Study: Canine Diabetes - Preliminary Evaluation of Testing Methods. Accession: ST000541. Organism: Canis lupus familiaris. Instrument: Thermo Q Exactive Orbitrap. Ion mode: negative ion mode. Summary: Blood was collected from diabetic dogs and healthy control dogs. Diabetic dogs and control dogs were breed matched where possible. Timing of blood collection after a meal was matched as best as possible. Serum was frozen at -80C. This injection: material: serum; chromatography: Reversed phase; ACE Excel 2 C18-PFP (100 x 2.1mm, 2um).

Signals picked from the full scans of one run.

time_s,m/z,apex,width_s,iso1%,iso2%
77,247.0567,9.7e4,3,-,-
77,299.0856,7.7e4,4,-,-
77,165.0228,6.5e4,3,-,-
77,152.0022,5.6e4,5,-,-
77,146.0282,5.0e4,4,-,-
77,121.0295,4.4e4,74,-,-
77,158.8466,3.8e4,19,-,-
77,127.9989,2.7e4,16,-,-
77,299.0496,2.3e5,4,-,-
77,317.0301,1.0e5,3,-,-
77,175.0245,8.8e4,12,-,-
77,245.0309,8.1e4,4,-,-
77,307.0216,5.1e4,3,-,-
77,285.0382,5.1e4,3,-,-
77,361.0199,4.9e4,3,-,-
77,405.0098,4.5e4,3,-,-
77,209.0552,3.1e4,5,-,-
77,127.0512,3.0e4,2,-,-
77,247.0294,3.0e4,8,-,-
78,197.8079,2.1e5,7,-,-
78,199.8049,1.1e5,7,-,-
78,323.0470,3.5e4,3,-,-
78,213.8892,3.0e4,8,-,-
78,201.8021,2.8e4,4,-,-
79,195.8109,2.0e5,7,-,-
79,255.8221,9.2e4,7,-,-
79,257.8190,8.5e4,7,-,-
79,117.0557,7.4e4,35,-,-
79,217.1192,4.5e4,3,-,-
79,101.0072,3.7e4,19,-,-
79,259.8160,3.1e4,5,-,-
80,146.0459,1.7e5,5,-,-
80,246.0417,6.4e4,3,-,-
80,92.0250,4.6e4,6,-,-
80,111.0087,3.5e4,21,-,-
80,129.0306,3.0e4,7,-,-
80,221.0302,2.4e5,5,7,-
80,184.0363,6.3e4,4,-,-
80,311.0254,4.7e4,5,-,-
80,180.0502,4.3e4,4,-,-
80,185.0067,4.1e4,4,-,-
80,249.0251,3.1e4,4,-,-
81,351.0567,3.2e5,6,14,-
81,180.0338,7.8e4,5,-,-
81,89.0769,4.3e4,5,-,-
81,373.0387,3.5e4,5,-,-
82,245.0777,3.7e5,4,9,-
82,144.0302,1.7e5,6,-,-
82,84.9903,1.2e5,10,-,-
82,173.0203,1.2e5,4,-,-
82,170.8332,3.6e4,11,-,-
82,169.0176,2.9e4,4,-,-
83,291.0834,4.4e5,4,9,-
83,89.0098,1.9e5,14,-,-
83,335.0733,1.6e5,5,16,-
83,283.0513,9.3e4,4,-,-
83,94.9246,6.9e4,45,-,-
83,136.8628,3.2e4,33,-,-
83,136.9098,2.7e4,31,-,-
84,281.0544,2.5e5,4,-,-
84,164.0387,1.4e5,9,-,-
84,88.9010,5.8e4,11,-,-
84,148.9439,5.6e4,35,-,-
84,260.0212,4.1e4,5,-,-
84,231.9315,2.9e4,24,-,-
84,216.0311,3.2e5,5,-,-
84,278.0013,1.6e5,4,-,-
84,150.0395,8.1e4,3,-,-
84,293.9740,5.5e4,4,-,-
84,97.0039,5.1e4,13,-,-
84,175.0724,4.6e4,5,-,-
84,321.9913,4.3e4,3,-,-
84,266.9449,3.3e4,9,-,-
84,215.0671,3.2e4,5,-,-
84,345.9889,3.1e4,3,-,-
84,180.8811,3.0e4,20,-,-
84,284.0187,2.9e4,3,-,-
85,133.0507,3.2e5,7,3,-
85,100.9878,1.3e5,9,-,-
85,88.8988,6.1e4,4,-,-
85,288.9496,3.1e4,4,-,-
85,252.9066,2.9e4,16,-,-
86,174.0407,3.4e5,4,8,-
86,89.0752,8.8e4,5,-,-
86,305.0626,6.4e4,4,-,-
86,210.9722,4.8e4,7,-,-
86,139.0148,4.0e4,5,-,-
86,363.0114,3.4e4,4,-,-
86,126.9359,3.4e4,10,-,-
86,144.9449,2.8e4,13,-,-
87,311.0497,2.2e5,4,12,-
87,341.0285,1.9e5,4,4,-
87,153.0304,1.3e5,4,-,-
87,355.0395,1.2e5,4,-,-
87,301.0206,5.9e4,4,-,-
87,373.0196,5.4e4,5,-,-
87,241.0464,4.2e4,4,-,-
87,379.0371,2.9e4,3,-,-
88,223.0756,1.0e5,4,-,-
88,166.9244,7.0e4,31,-,-
88,294.0828,3.0e4,3,-,-
88,229.9158,2.8e4,6,-,-
88,204.0876,3.3e5,5,8,-
88,298.9167,2.3e5,21,16,8
88,180.8997,4.4e4,33,-,-
88,134.0472,3.7e4,4,-,-
88,184.9701,3.2e4,21,-,-
89,208.9170,6.0e4,44,-,-
89,284.9175,4.4e4,33,-,-
89,312.8953,2.7e4,11,-,-
90,190.9284,2.5e5,44,-,-
90,146.9386,1.8e5,44,-,-
90,136.9323,4.3e4,20,-,-
91,197.8079,2.0e5,5,-,-
91,195.8109,1.6e5,5,-,-
91,255.8221,1.3e5,6,-,-
91,257.8191,1.1e5,6,-,-
91,210.0440,1.1e5,10,-,-
91,104.9536,1.0e5,54,-,-
91,199.8049,8.8e4,6,-,-
91,259.8159,4.2e4,6,-,-
91,185.0566,3.1e4,3,-,-
91,328.9076,3.0e4,15,-,-
92,198.9363,1.3e5,44,-,-
92,236.0597,7.1e4,6,-,-
92,231.9782,4.5e4,19,-,-
92,124.0075,3.8e4,4,-,-
92,283.1048,3.7e4,4,-,-
92,374.9123,3.3e4,16,-,-
92,203.9832,3.0e4,9,-,-
92,135.0122,1.3e5,4,-,-
92,158.9786,6.0e4,43,-,-
94,152.9785,1.0e5,47,-,-
94,134.8654,8.7e4,41,-,-
94,178.9774,7.3e4,42,-,-
94,304.9141,3.4e4,22,-,-
94,178.9491,3.3e4,32,-,-
94,248.9602,3.3e4,8,-,-
95,391.0626,3.8e5,4,15,-
95,301.0677,3.2e5,4,11,-
95,386.0816,3.0e5,4,15,-
95,430.0713,1.6e5,4,13,-
95,591.1896,1.6e5,3,-,-
95,340.0760,1.6e5,4,-,-
95,132.8679,1.1e5,43,-,-
95,347.0728,1.0e5,4,-,-
95,238.0486,7.6e4,4,-,-
95,335.0838,7.2e4,4,-,-
95,581.1606,4.4e4,2,-,-
95,270.0732,4.3e4,3,-,-
95,265.0928,4.3e4,5,-,-
95,376.0533,4.3e4,4,-,-
95,360.0679,4.0e4,3,-,-
95,398.0511,3.7e4,4,-,-
95,448.0522,3.7e4,3,-,-
95,373.0999,3.6e4,4,-,-
95,458.0665,2.9e4,3,-,-
95,372.0133,2.8e4,4,-,-
96,346.0889,3.5e5,4,13,-
96,300.0836,1.9e5,4,14,-
96,390.0787,1.8e5,4,-,-
96,180.9733,1.6e5,44,-,-
96,242.9434,1.5e5,43,-,-
96,408.0891,1.5e5,5,15,-
96,416.0614,1.5e5,5,-,-
96,334.0892,1.4e5,4,-,-
96,167.0461,1.2e5,4,-,-
96,316.0789,1.1e5,4,23,-
96,191.0197,1.0e5,5,-,-
96,202.0721,9.8e4,4,-,-
96,248.0772,7.2e4,4,-,-
96,406.1467,7.0e4,3,-,-
96,399.0344,6.4e4,4,-,-
96,201.0384,4.3e4,4,-,-
96,408.0633,4.1e4,4,-,-
96,256.0937,3.7e4,4,-,-
96,206.9725,3.7e4,16,-,-
96,329.0626,3.6e4,4,-,-
96,154.9741,3.6e4,13,-,-
96,92.0836,3.4e4,7,-,-
96,140.0466,2.9e4,3,-,-
96,438.0447,2.8e4,4,-,-
96,139.0513,3.5e5,5,-,-
96,123.0564,1.8e5,4,-,-
96,144.0778,1.7e5,4,-,-
96,402.1152,1.6e5,3,-,-
96,278.0546,1.0e5,4,-,-
96,361.0524,7.1e4,4,-,-
96,121.0407,6.1e4,4,-,-
96,173.0567,6.1e4,5,-,-
96,88.8987,5.7e4,5,-,-
96,378.0786,5.1e4,4,-,-
96,304.0783,4.5e4,3,-,-
96,280.0516,4.3e4,3,-,-
96,234.0729,3.7e4,3,-,-
96,230.9556,2.9e4,13,-,-
96,235.0335,2.8e4,3,-,-
97,100.9879,1.8e5,17,-,-
97,271.0573,4.1e4,4,-,-
97,332.0736,3.9e4,4,-,-
97,324.0679,3.2e4,4,-,-
98,197.0068,1.6e5,6,-,-
98,240.9965,8.7e4,6,-,-
98,258.9774,5.3e4,6,-,-
98,289.8605,3.9e4,4,-,-
98,288.9499,2.8e4,2,-,-
99,248.9689,4.7e4,4,-,-
99,186.9776,4.0e4,6,-,-
99,196.9208,6.9e4,49,-,-
99,259.8159,3.1e4,11,-,-
100,226.9179,1.8e5,29,-,-
100,255.8220,9.9e4,10,-,-
100,88.9011,7.1e4,10,-,-
100,204.8926,2.8e4,10,-,-
101,89.0096,2.1e5,30,-,-
101,116.0352,2.0e5,6,-,-
101,257.8191,9.9e4,11,-,-
101,189.0404,3.9e4,13,-,-
101,330.8696,3.7e4,17,-,-
101,156.9155,3.3e4,10,-,-
102,314.8972,2.3e5,22,-,-
102,195.8109,1.8e5,10,-,-
102,214.9503,1.0e5,21,-,-
102,98.9642,6.0e4,20,-,-
102,97.9592,5.8e4,19,-,-
102,248.8995,5.6e4,12,-,-
102,267.1098,5.4e4,4,-,-
102,126.0561,4.1e4,4,-,-
103,89.0754,1.0e5,5,-,-
103,186.9296,9.3e4,11,-,-
103,186.9554,9.3e4,21,-,-
103,180.9124,9.0e4,34,-,-
103,230.9192,5.2e4,19,-,-
103,238.8913,3.8e4,11,-,-
103,128.9596,3.1e4,10,-,-
103,218.9052,3.1e4,10,-,-
103,164.9474,3.7e5,29,-,-
103,194.9274,3.6e5,16,-,-
103,216.9093,2.8e5,17,-,-
103,139.0071,2.6e5,12,-,-
103,204.9796,1.4e5,29,-,-
103,154.9188,9.9e4,18,-,-
103,199.8050,9.4e4,10,-,-
103,115.0037,9.2e4,14,-,-
103,322.8693,5.2e4,14,-,-
103,290.0882,4.4e4,6,-,-
103,74.0241,3.6e4,6,-,-
103,280.0108,2.8e4,3,-,-
104,270.9074,1.2e5,32,-,-
104,320.9145,9.7e4,23,-,-
104,236.9321,6.8e4,21,-,-
104,228.0490,5.8e4,5,-,-
104,210.9135,4.7e4,32,-,-
104,299.9175,4.3e4,26,-,-
104,272.0386,3.5e4,3,-,-
104,328.8869,3.4e4,8,-,-
104,342.8934,3.1e4,5,-,-
104,292.8896,2.8e4,8,-,-
105,118.9420,3.2e5,34,-,-
105,98.9556,2.9e5,26,-,-
105,222.9355,1.4e5,32,-,-
105,196.8848,8.9e4,25,-,-
105,92.9744,5.5e4,58,-,-
105,426.8745,4.8e4,24,-,-
105,278.8796,3.4e4,10,-,-
105,136.9525,2.9e4,13,-,-
106,197.8079,2.3e5,10,-,-
106,240.8749,5.1e4,22,-,-
108,256.0938,2.0e5,4,-,-
108,87.0450,5.3e4,6,-,-
108,309.9552,3.9e4,5,-,-
108,325.9806,3.4e4,5,-,-
108,199.0724,3.1e4,5,-,-
108,277.9837,3.0e4,13,-,-
108,96.9345,2.9e4,15,-,-
108,292.8708,2.8e4,6,-,-
108,278.9982,3.8e5,4,-,-
108,240.0125,3.1e5,5,9,-
108,206.0491,2.2e5,5,-,-
108,247.9842,2.0e5,5,-,-
108,257.9931,1.8e5,5,5,-
108,185.9939,1.3e5,5,-,-
108,168.0178,1.3e5,4,-,-
108,279.0595,1.0e5,4,-,-
108,290.8741,9.5e4,5,-,-
108,126.0197,8.8e4,5,-,-
108,301.9829,8.3e4,5,-,-
108,150.0170,7.7e4,5,-,-
108,384.9586,7.5e4,4,-,-
108,296.9787,6.7e4,5,-,-
108,189.0030,6.5e4,4,-,-
108,345.9724,6.4e4,5,-,-
108,303.0215,6.2e4,4,-,-
108,164.0119,6.1e4,4,-,-
108,172.0251,5.9e4,5,-,-
108,226.0121,5.6e4,5,-,-
108,129.0323,5.3e4,5,-,-
108,296.0635,5.2e4,3,-,-
108,224.9795,5.0e4,5,-,-
108,346.0891,4.6e4,5,-,-
108,271.9498,3.7e4,3,-,-
108,187.9909,3.7e4,5,-,-
108,341.0302,2.8e4,3,-,-
108,354.0615,2.7e4,3,-,-
109,335.0493,4.4e5,4,-,-
109,166.0133,3.2e5,5,-,-
109,286.9699,1.9e5,4,-,-
109,235.0083,1.5e5,4,-,-
109,285.0112,1.2e5,5,-,-
109,288.8767,9.9e4,5,-,-
109,318.0454,8.6e4,4,-,-
109,229.0212,5.1e4,3,-,-
109,264.0102,4.0e4,5,-,-
109,340.9689,3.8e4,4,-,-
109,227.9601,3.7e4,5,-,-
109,92.0835,3.2e4,6,-,-
109,268.0322,3.0e4,3,-,-
109,124.0150,2.7e4,4,-,-
110,298.9168,3.0e5,33,-,-
110,71.0132,1.8e5,18,-,-
110,165.0053,9.9e4,5,-,-
110,331.1258,5.7e4,3,-,-
110,266.9447,5.4e4,16,-,-
110,144.0302,3.2e4,7,-,-
110,114.9844,3.0e4,4,-,-
111,300.0505,1.5e5,4,-,-
111,238.0600,1.1e5,5,-,-
111,198.0383,9.2e4,7,-,-
111,248.0887,9.2e4,3,-,-
111,176.0563,8.4e4,5,-,-
111,231.9781,6.1e4,28,-,-
111,242.0281,3.8e4,6,-,-
111,166.0276,3.6e4,3,-,-
111,312.8951,3.5e4,17,-,-
111,240.0571,3.3e4,3,-,-
111,260.9693,3.2e4,7,-,-
111,136.8628,2.8e4,5,-,-
111,260.0086,3.3e4,5,-,-
112,198.0771,1.2e5,5,-,-
112,288.1201,4.2e4,3,-,-
112,156.9156,2.9e4,6,-,-
113,114.0560,1.2e5,5,-,-
113,88.8991,8.6e4,6,-,-
113,112.0404,3.5e4,6,-,-
114,197.0397,2.5e5,5,-,-
114,111.0087,1.7e5,5,-,-
114,100.9879,1.3e5,10,-,-
114,310.9688,6.7e4,5,-,-
114,259.0072,3.8e4,6,-,-
114,213.0015,3.4e4,4,-,-
114,408.9570,3.3e4,4,-,-
114,173.0090,3.3e4,5,-,-
114,294.9930,2.9e4,3,-,-
114,219.0127,2.8e4,3,-,-
114,302.9969,1.8e5,6,18,-
114,288.9871,6.1e4,5,-,-
114,175.9593,5.6e4,44,-,-
114,166.0508,4.6e4,5,-,-
114,145.0618,3.9e4,4,-,-
114,274.9720,3.8e4,6,-,-
116,218.9943,5.9e4,4,-,-
116,78.9855,4.1e4,4,-,-
116,304.9144,3.6e4,7,-,-
118,116.0352,1.3e5,5,-,-
118,139.0512,5.3e4,3,-,-
118,203.9831,4.2e4,27,-,-
119,100.9878,1.5e5,12,-,-
119,178.9576,9.1e4,29,-,-
119,173.0454,7.1e4,8,-,-
119,221.0543,6.0e4,5,-,-
119,94.9803,5.7e4,7,-,-
119,314.9962,3.2e4,4,-,-
120,199.0287,2.1e5,5,-,-
120,216.9299,1.9e5,17,-,-
120,171.0079,1.4e5,4,-,-
120,136.0282,1.4e5,4,-,-
120,271.0318,1.3e5,4,-,-
120,203.0186,1.2e5,5,-,-
120,169.0117,1.1e5,6,-,-
120,114.9933,9.4e4,6,-,-
120,132.9950,9.2e4,49,-,-
120,210.9725,7.1e4,9,-,-
120,271.0064,6.4e4,4,-,-
120,92.0251,5.0e4,12,-,-
120,225.0004,4.4e4,4,-,-
120,209.0047,3.6e4,5,-,-
120,293.0131,3.5e4,4,-,-
120,267.0162,3.3e4,5,-,-
120,225.0265,3.2e4,3,-,-
120,134.0236,2.8e4,3,-,-
121,172.9404,4.4e5,9,-,-
121,137.0469,2.0e5,4,-,-
121,137.0583,1.8e5,5,-,-
121,240.9278,1.1e5,25,-,-
121,176.9626,8.7e4,9,-,-
121,254.9798,7.1e4,6,-,-
121,215.0012,7.0e4,4,-,-
121,144.9452,6.1e4,8,-,-
121,157.0131,4.1e4,5,-,-
121,235.0039,4.1e4,5,-,-
